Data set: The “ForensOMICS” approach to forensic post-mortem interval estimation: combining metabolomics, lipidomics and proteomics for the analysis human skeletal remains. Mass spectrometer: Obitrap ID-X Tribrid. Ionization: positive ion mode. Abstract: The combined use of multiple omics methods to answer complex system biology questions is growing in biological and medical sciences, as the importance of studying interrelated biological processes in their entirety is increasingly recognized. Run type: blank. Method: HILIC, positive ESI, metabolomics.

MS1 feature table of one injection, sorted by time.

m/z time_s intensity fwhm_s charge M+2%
688.936 370 5.2e4 6 - -
198.127 370 4.6e4 37 - -
613.507 370 4.4e4 6 - -
673.998 370 4.3e4 4 - -
600.467 370 4.2e4 4 - -
888.613 370 3.7e4 4 - -
837.592 370 3.6e4 4 - -
749.539 370 3.6e4 14 - -
666.925 370 3.0e4 3 - -
651.984 370 4.6e4 5 - -
587.366 370 4.3e4 10 - -
375.347 370 4.1e4 13 - -
474.291 370 4.0e4 4 - -
289.237 370 3.9e4 32 - -
881.116 370 3.2e4 6 - -
553.355 370 3.1e4 4 - -
637.114 371 9.1e4 4 - -
155.054 371 7.0e4 13 - -
553.487 371 5.3e4 5 - -
558.917 371 4.1e4 4 - -
828.514 371 3.4e4 7 - -
708.511 371 1.9e5 15 - -
467.301 371 1.4e5 39 - -
607.763 371 1.1e5 5 - -
595.588 371 8.5e4 5 - -
537.535 371 8.0e4 9 - -
663.453 371 6.2e4 9 1 -
623.619 371 5.1e4 5 - -
680.478 373 9.7e4 10 - -
582.593 373 4.8e4 7 - -
410.788 374 1.4e5 4 - -
709.515 374 9.5e4 17 - -
301.888 374 6.4e4 5 - -
627.436 374 6.3e4 24 3 -
565.566 374 5.2e4 12 - -
140.995 374 4.4e4 3 - -
930.078 374 4.3e4 8 - -
866.599 374 4.3e4 7 - -
415.254 374 4.1e4 17 - -
392.749 374 3.8e4 10 - -
580.930 374 3.8e4 5 - -
196.126 374 2.9e4 11 - -
779.048 376 5.0e4 6 - -
924.640 376 4.3e4 9 - -
534.720 376 3.6e4 5 - -
739.536 376 3.6e4 2 - -
125.107 376 3.3e4 45 - -
478.975 376 2.1e5 42 - -
776.486 376 1.4e5 9 - -
762.050 376 5.0e4 10 - -
556.356 376 4.6e4 15 - -
380.337 376 4.5e4 19 - -
470.811 377 1.9e5 4 - -
521.772 377 1.8e5 17 - -
479.643 377 9.1e4 21 - -
451.790 377 8.7e4 12 - -
946.152 377 7.5e4 15 - -
510.826 377 6.9e4 6 - -
130.162 377 6.8e4 47 - -
578.369 377 6.7e4 16 - -
688.936 377 6.2e4 16 - -
143.959 377 5.7e4 8 - -
217.105 377 5.3e4 13 - -
666.923 377 5.0e4 15 - -
186.221 377 4.9e4 17 - -
805.575 377 4.6e4 4 - -
298.186 377 3.8e4 22 - -
723.460 377 3.7e4 8 - -
306.892 377 3.7e4 4 - -
523.669 378 1.6e5 8 - -
754.474 378 1.5e5 12 - -
655.413 378 1.2e5 4 - -
467.803 378 9.0e4 34 - -
696.011 378 8.4e4 11 - -
437.236 378 7.1e4 12 - -
464.968 378 6.7e4 5 - -
673.998 378 6.6e4 9 - -
130.163 378 6.4e4 18 - -
716.436 378 6.1e4 11 - -
600.468 378 5.8e4 11 - -
908.561 378 5.2e4 9 - -
761.548 378 5.0e4 12 - -
612.055 378 4.3e4 6 - -
527.435 378 3.4e4 5 - -
386.239 379 3.4e4 18 - -
305.303 379 5.2e4 25 - -
610.623 379 4.1e4 4 - -
994.751 379 4.0e4 4 - -
828.515 379 3.9e4 19 - -
951.586 379 3.6e4 3 - -
680.805 379 3.1e4 8 - -
519.042 380 7.8e4 9 - -
622.897 380 4.0e4 4 - -
820.012 380 1.8e5 35 - -
464.634 380 8.8e4 18 - -
509.328 380 5.6e4 29 - -
554.393 380 5.5e4 23 - -
378.358 380 5.3e4 8 - -
564.071 380 5.2e4 7 - -
525.287 380 4.0e4 9 - -
776.989 380 4.0e4 12 - -
679.435 380 3.5e4 9 - -
701.949 380 3.4e4 3 - -
936.567 380 2.8e4 4 - -
888.611 381 4.2e4 5 - -
567.695 381 1.7e5 22 - -
651.789 381 4.7e4 8 - -
146.100 381 4.1e4 13 - -
598.419 381 3.6e4 7 - -
125.986 381 3.1e4 7 - -
577.868 382 1.2e5 34 - -
863.536 382 1.2e5 36 - -
968.165 382 5.0e4 11 - -
740.037 382 4.9e4 11 - -
342.212 382 4.6e4 12 - -
607.959 382 3.8e4 12 - -
563.430 382 3.4e4 7 - -
284.178 382 3.2e4 3 - -
600.431 382 2.6e4 3 - -
553.354 383 5.8e4 22 - -
626.731 383 5.3e4 6 - -
578.747 383 4.6e4 5 - -
473.799 383 3.9e4 3 - -
627.101 384 3.7e4 6 - -
562.342 384 3.1e4 8 - -
596.712 385 2.2e5 31 - -
553.020 385 2.0e5 20 - -
640.404 385 1.6e5 26 - -
626.063 385 1.5e5 36 3 -
710.448 385 1.4e5 19 - -
732.461 385 1.3e5 15 - -
864.038 385 1.3e5 33 - -
761.548 385 6.4e4 6 - -
717.522 385 6.2e4 13 2 -
524.004 385 5.8e4 30 - -
449.624 385 4.8e4 4 - -
924.640 385 4.6e4 4 - -
945.652 385 4.4e4 4 - -
745.473 385 4.1e4 5 - -
240.152 385 3.9e4 8 - -
651.985 385 3.6e4 5 - -
597.513 385 3.5e4 5 - -
821.014 385 3.5e4 16 - -
699.440 385 3.4e4 4 - -
172.152 385 3.0e4 4 - -
493.818 386 5.9e4 17 - -
392.749 386 3.8e4 13 - -
973.603 386 2.4e4 6 - -
103.955 387 3.0e4 12 - -
732.963 387 5.4e4 16 - -
440.322 387 4.5e4 9 - -
519.777 387 3.0e4 11 - -
196.126 387 2.9e4 5 - -
508.994 389 1.2e5 23 - -
487.811 389 8.3e4 7 - -
401.764 389 4.3e4 33 - -
490.286 389 2.7e4 5 - -
138.066 389 2.6e4 4 - -
886.051 390 7.1e4 33 - -
699.105 390 3.8e4 8 - -
641.407 390 3.3e4 9 - -
333.300 390 2.6e4 2 - -
363.310 390 2.6e4 8 - -
364.342 390 2.5e4 9 - -
556.356 390 3.1e4 4 - -
331.002 390 2.8e4 12 - -
651.789 391 3.9e4 11 - -
811.513 391 3.1e4 6 - -
635.407 391 2.5e4 4 - -
298.186 392 2.9e4 8 - -
354.285 392 2.7e4 6 - -
611.722 393 9.3e4 29 - -
945.651 393 4.3e4 26 - -
789.497 393 4.1e4 7 - -
279.159 393 2.9e4 8 - -
641.777 393 2.6e4 6 - -
611.387 393 2.0e5 12 - -
841.523 393 1.5e5 36 2 -
885.549 393 9.8e4 21 - -
929.575 393 6.2e4 19 - -
695.510 393 5.7e4 5 - -
718.024 393 5.3e4 15 - -
701.447 393 4.4e4 6 - -
859.102 393 4.2e4 4 - -
562.343 393 3.7e4 4 - -
423.777 393 3.6e4 13 - -
641.539 393 3.4e4 5 - -
767.989 393 3.0e4 5 - -
284.178 393 2.6e4 5 - -
470.811 394 1.6e5 3 - -
410.788 394 1.3e5 3 - -
907.563 394 8.2e4 3 - -
428.798 394 7.6e4 3 - -
669.755 394 7.2e4 17 3 -
427.814 394 6.6e4 14 - -
568.029 394 5.3e4 46 - -
488.822 394 4.9e4 8 - -
779.049 394 4.0e4 15 - -
655.079 395 9.0e4 39 - -
415.254 395 3.4e4 5 - -
